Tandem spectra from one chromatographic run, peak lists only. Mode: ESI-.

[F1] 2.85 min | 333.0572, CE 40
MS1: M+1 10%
mz,intensity
60.9924,26
88.9878,100
92.0812,10
103.9191,8
138.8435,8
170.0686,7
221.0479,7

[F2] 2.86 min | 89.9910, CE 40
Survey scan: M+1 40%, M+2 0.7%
mz,intensity
60.9924,100
61.9958,5
89.9912,5

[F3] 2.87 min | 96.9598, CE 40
mz,intensity
78.9585,100
79.9569,4
96.9599,96

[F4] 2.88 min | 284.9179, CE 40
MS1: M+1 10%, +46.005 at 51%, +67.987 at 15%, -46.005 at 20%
mz,intensity
88.7979,16
90.9709,24
144.9457,100
163.9193,21
270.3487,23

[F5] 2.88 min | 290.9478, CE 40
mz,intensity
51.0707,11
74.9934,23
128.9682,100
172.9407,12
200.9540,14
266.1019,12
278.3333,12

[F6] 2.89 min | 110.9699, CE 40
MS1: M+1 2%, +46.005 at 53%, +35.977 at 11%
mz,intensity
53.4527,59
60.7340,64
60.8754,62
61.4094,65
64.0423,75
65.8763,64
100.3482,60
105.7633,70
110.9699,100

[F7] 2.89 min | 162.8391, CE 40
mz,intensity
59.0132,22
71.0132,6
72.9926,7
73.0289,8
87.1190,3
100.9879,5
118.9927,28
160.1487,5
162.8391,100

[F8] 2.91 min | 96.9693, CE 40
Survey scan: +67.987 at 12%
mz,intensity
78.9585,100
79.9570,4
96.9690,17

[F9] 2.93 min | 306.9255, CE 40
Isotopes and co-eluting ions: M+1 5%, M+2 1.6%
mz,intensity
90.9711,31
144.9456,100
216.9305,14

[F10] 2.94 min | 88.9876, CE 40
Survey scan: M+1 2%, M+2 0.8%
mz,intensity
60.9924,100
88.9876,61

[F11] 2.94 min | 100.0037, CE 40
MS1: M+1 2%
mz,intensity
72.9925,100
100.0037,12

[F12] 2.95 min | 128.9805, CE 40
mz,intensity
60.9926,47
65.4665,12
88.9873,100
99.8387,12
104.4596,12
110.9701,96

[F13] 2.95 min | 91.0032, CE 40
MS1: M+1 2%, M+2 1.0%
mz,intensity
60.9925,69
61.9958,86
62.9968,100
72.9925,31

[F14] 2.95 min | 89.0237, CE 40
mz,intensity
60.9924,100
89.0242,2

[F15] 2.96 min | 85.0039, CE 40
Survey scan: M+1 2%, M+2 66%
mz,intensity
57.9925,4
85.0039,100

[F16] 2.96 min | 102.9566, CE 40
mz,intensity
57.0338,41
59.0131,100
73.0289,5
74.9609,4
75.0081,4
89.8605,3

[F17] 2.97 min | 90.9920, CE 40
mz,intensity
51.0452,13
60.9926,82
61.9960,32
62.9967,94
72.9925,53
90.9920,100

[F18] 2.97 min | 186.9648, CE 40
mz,intensity
60.9924,17
87.8649,3
88.9877,100
96.9604,4
114.9846,3
132.9167,3
142.9276,4

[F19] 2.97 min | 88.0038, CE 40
mz,intensity
50.5389,4
60.9925,100

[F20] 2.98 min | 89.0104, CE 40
mz,intensity
60.9924,100

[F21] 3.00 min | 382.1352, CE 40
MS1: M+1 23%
mz,intensity
60.9924,21
88.9875,100
141.1464,5
363.0875,5

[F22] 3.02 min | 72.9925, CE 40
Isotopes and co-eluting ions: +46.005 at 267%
mz,intensity
72.9926,100

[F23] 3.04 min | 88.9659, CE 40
mz,intensity
60.9924,100

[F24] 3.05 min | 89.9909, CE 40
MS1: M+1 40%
mz,intensity
60.9924,100
61.9958,5
89.9912,5

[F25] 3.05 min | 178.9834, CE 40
mz,intensity
59.0132,66
60.9925,26
71.0134,40
85.0292,5
88.9877,100
89.0239,15
90.9975,8
96.9885,3
134.9680,15
134.9878,8

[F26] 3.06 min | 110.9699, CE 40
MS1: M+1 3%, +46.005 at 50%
mz,intensity
57.1863,98
62.9195,100
64.4412,81
106.4333,96

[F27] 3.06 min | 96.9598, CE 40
mz,intensity
78.9585,100
79.9569,3
96.9600,84

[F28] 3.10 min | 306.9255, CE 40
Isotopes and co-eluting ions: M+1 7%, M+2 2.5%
mz,intensity
90.9711,29
144.9456,100
216.9304,14

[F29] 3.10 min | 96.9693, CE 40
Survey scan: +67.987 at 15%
mz,intensity
78.9585,100
79.9569,4
96.9691,15

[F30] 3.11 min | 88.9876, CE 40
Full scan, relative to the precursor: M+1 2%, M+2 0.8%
mz,intensity
60.9925,100
88.9876,62

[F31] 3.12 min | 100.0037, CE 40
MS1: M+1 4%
mz,intensity
72.9925,100
100.0037,15

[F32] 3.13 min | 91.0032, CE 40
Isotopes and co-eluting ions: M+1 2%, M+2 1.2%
mz,intensity
60.9924,87
61.9959,62
62.9967,100
72.9926,29

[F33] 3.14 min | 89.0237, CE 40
mz,intensity
60.9924,100
89.0241,4

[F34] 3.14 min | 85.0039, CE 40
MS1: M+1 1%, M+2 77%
mz,intensity
57.9927,6
65.0083,1
65.9225,1
85.0039,100

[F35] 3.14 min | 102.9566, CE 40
mz,intensity
57.0339,34
59.0133,100
74.9616,6
94.9081,4

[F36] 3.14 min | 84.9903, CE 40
mz,intensity
57.9927,100

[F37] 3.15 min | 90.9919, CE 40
mz,intensity
60.9926,63
61.9961,22
62.9968,84
72.0280,11
72.9926,27
78.9203,10
90.9919,100

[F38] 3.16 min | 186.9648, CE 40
mz,intensity
60.9926,21
78.9586,4
88.9878,100
92.0867,4
96.9600,5
132.9187,5

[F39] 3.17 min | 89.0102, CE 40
mz,intensity
60.9924,100

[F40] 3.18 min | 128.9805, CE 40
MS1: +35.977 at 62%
mz,intensity
60.9925,19
88.9876,100
110.9702,83

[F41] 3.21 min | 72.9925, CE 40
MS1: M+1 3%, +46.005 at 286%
mz,intensity
50.9074,2
72.9925,100

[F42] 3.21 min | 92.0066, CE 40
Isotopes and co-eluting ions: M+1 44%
mz,intensity
60.9926,23
62.9966,98
63.9999,12
65.0139,100
72.0048,10
72.9928,49

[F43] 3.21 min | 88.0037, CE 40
mz,intensity
50.7875,4
60.9925,100
79.3396,4

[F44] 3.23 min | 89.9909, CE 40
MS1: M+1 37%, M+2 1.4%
mz,intensity
60.9924,100
61.9958,4
89.9911,5

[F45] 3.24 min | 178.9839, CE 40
mz,intensity
59.0132,71
60.9924,31
71.0134,47
88.9876,100
89.0241,15
90.9978,10
96.9885,6
122.9594,3
134.9677,17
134.9885,12

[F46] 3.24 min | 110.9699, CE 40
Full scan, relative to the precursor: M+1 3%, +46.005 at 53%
mz,intensity
55.6483,63
67.9234,69
81.2362,65
85.8979,62
110.9700,100

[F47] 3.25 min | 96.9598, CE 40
mz,intensity
78.9585,100
79.9568,3
96.9599,67

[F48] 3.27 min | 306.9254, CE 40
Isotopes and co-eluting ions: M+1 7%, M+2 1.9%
mz,intensity
90.9711,30
144.9456,100
216.9307,17

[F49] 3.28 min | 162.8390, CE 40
mz,intensity
59.0131,32
72.9927,5
73.0289,6
100.9878,6
108.9373,7
118.9928,34
162.8395,100

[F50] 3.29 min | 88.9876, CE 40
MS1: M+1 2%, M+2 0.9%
mz,intensity
60.9924,100
88.9876,63

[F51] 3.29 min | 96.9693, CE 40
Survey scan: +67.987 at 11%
mz,intensity
78.9585,100
79.9567,3
96.9691,17

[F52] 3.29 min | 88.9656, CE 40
mz,intensity
60.9924,100

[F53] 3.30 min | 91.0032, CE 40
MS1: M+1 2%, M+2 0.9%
mz,intensity
60.9925,90
61.9958,23
62.9968,100
72.9928,32

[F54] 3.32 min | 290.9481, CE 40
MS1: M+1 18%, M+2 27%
mz,intensity
53.9289,9
74.9935,39
128.9679,100
144.9471,11
171.8943,10
200.9538,15
228.0048,11

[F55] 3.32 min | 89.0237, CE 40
mz,intensity
60.9924,100

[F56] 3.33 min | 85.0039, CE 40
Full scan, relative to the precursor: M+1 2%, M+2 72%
mz,intensity
55.0180,1
57.9928,7
85.0039,100

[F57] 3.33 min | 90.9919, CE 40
mz,intensity
54.0455,11
60.9925,100
61.9961,46
62.9968,92
72.9925,18
81.9341,11
90.9919,94

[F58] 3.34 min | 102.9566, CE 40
mz,intensity
55.0309,4
57.0338,20
59.0132,100
73.0290,3
75.0084,5

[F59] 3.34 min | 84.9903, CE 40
mz,intensity
57.9928,100
74.9144,11

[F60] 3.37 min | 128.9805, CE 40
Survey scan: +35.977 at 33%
mz,intensity
50.0146,9
60.9924,52
88.9875,100
110.9699,96
119.8489,8

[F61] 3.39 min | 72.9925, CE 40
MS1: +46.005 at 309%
mz,intensity
72.9926,100

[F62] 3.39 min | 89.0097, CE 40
mz,intensity
60.9925,100

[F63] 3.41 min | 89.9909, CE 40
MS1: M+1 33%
mz,intensity
60.9924,100
61.9958,5
89.9912,5

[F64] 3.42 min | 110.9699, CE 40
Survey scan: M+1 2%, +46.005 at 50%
mz,intensity
65.2575,85
79.0547,91
80.7943,100
98.4095,98

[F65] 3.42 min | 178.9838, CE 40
mz,intensity
59.0133,44
60.9925,29
71.0134,31
88.9878,100
89.0239,9
90.9977,9
96.9885,5
119.0508,6
134.9681,15
134.9882,6

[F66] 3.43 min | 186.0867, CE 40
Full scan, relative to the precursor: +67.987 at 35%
mz,intensity
60.9924,19
72.0086,12
88.9876,100
92.0808,10
99.0548,7
125.0704,42
132.9179,6
152.0802,5
169.0598,42
186.0869,45

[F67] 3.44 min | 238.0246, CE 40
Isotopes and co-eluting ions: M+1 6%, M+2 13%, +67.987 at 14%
mz,intensity
56.1983,12
125.7904,12
163.0400,21
170.8941,15
180.0675,100

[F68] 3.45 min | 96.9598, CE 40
mz,intensity
78.9585,100
79.9567,3
96.9599,65

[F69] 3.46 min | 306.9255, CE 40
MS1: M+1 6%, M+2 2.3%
mz,intensity
90.9710,33
144.9456,100
216.9307,13

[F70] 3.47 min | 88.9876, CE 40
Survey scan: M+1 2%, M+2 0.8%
mz,intensity
60.9924,100
88.9876,65

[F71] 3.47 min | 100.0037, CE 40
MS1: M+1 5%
mz,intensity
72.9926,100
100.0038,13

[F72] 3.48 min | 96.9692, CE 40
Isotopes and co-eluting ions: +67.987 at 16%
mz,intensity
78.9585,100
79.9569,2
96.9692,17

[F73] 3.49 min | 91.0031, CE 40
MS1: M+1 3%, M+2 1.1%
mz,intensity
60.9926,54
61.9959,56
62.9967,100
72.9926,54

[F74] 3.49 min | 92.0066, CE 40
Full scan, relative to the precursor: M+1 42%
mz,intensity
60.9924,37
62.9968,72
65.0138,100
72.9928,43

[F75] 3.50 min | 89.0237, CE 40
mz,intensity
60.9924,100

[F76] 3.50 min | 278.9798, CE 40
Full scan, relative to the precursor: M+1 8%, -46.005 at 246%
mz,intensity
92.0807,83
109.9958,52
114.9845,100
116.9826,96
234.2375,55

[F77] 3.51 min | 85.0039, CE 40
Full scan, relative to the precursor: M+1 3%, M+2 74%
mz,intensity
57.9927,5
76.9952,1
85.0039,100

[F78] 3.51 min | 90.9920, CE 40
mz,intensity
60.9924,100
61.9959,47
62.9967,89
66.9611,12
72.9925,22
90.9920,95

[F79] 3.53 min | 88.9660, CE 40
mz,intensity
60.9925,100

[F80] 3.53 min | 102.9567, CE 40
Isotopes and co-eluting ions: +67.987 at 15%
mz,intensity
57.0339,13
59.0132,100
73.0290,4
74.9614,4

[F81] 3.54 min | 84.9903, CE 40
mz,intensity
57.9927,100
65.0439,15

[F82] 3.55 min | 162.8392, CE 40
mz,intensity
59.0132,28
71.0133,9
72.9923,10
73.0290,14
118.9926,44
137.8694,6
162.8388,100

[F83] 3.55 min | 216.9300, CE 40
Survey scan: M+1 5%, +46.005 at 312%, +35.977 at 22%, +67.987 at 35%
mz,intensity
55.9166,6
76.1090,6
77.0356,5
88.9878,14
90.9711,70
95.9236,7
144.9457,100
157.9827,6
162.9874,6

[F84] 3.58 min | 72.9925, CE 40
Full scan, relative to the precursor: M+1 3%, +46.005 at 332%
mz,intensity
51.0280,2
54.0238,2
56.0004,2
58.7180,2
59.2802,2
63.3754,2
72.9927,100

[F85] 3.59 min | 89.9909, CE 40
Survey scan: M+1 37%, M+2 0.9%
mz,intensity
60.9924,100
61.9958,5
89.9911,6

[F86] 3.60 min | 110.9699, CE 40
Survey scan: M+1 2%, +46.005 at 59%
mz,intensity
61.4241,85
61.4362,87
71.0671,84
84.6059,90
95.4383,88
98.1534,97
104.7858,100

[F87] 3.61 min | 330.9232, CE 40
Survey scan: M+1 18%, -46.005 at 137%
mz,intensity
54.3320,27
83.6732,32
84.7246,31
87.9611,30
103.3087,27
144.9457,100
193.4658,37

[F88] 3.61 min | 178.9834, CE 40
mz,intensity
59.0131,47
60.9925,27
71.0134,29
74.9907,7
88.9877,100
89.0241,13
90.9980,7
96.9889,5
134.9683,17
134.9884,12

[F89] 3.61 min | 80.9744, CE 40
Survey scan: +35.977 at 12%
mz,intensity
54.3615,100

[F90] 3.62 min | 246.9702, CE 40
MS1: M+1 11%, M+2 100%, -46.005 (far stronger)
mz,intensity
106.6212,14
116.9834,100
134.5112,13
138.9645,23

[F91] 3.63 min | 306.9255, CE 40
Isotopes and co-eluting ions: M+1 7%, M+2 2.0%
mz,intensity
90.9711,31
144.9456,100
216.9306,13

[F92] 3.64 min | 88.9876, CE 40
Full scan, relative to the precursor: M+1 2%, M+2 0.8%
mz,intensity
60.9924,100
88.9876,61

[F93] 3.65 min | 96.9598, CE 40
mz,intensity
78.9585,100
79.9567,3
96.9599,57

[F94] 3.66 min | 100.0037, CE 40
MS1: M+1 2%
mz,intensity
72.9925,100
100.0037,14

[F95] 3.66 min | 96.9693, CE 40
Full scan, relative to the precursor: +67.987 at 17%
mz,intensity
78.9585,100
79.9569,3
96.9692,17

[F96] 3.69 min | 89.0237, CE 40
mz,intensity
60.9924,100
89.0241,2

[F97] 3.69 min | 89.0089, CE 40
mz,intensity
60.9924,100

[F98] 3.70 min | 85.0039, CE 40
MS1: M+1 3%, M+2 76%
mz,intensity
57.9927,5
85.0039,100

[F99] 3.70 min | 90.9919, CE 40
mz,intensity
60.9925,73
61.9959,40
62.9967,100
72.9925,17
90.9919,67

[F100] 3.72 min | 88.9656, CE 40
mz,intensity
60.9924,100

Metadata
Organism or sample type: Canis lupus familiaris
Acquired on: Thermo Q Exactive Orbitrap
Sample: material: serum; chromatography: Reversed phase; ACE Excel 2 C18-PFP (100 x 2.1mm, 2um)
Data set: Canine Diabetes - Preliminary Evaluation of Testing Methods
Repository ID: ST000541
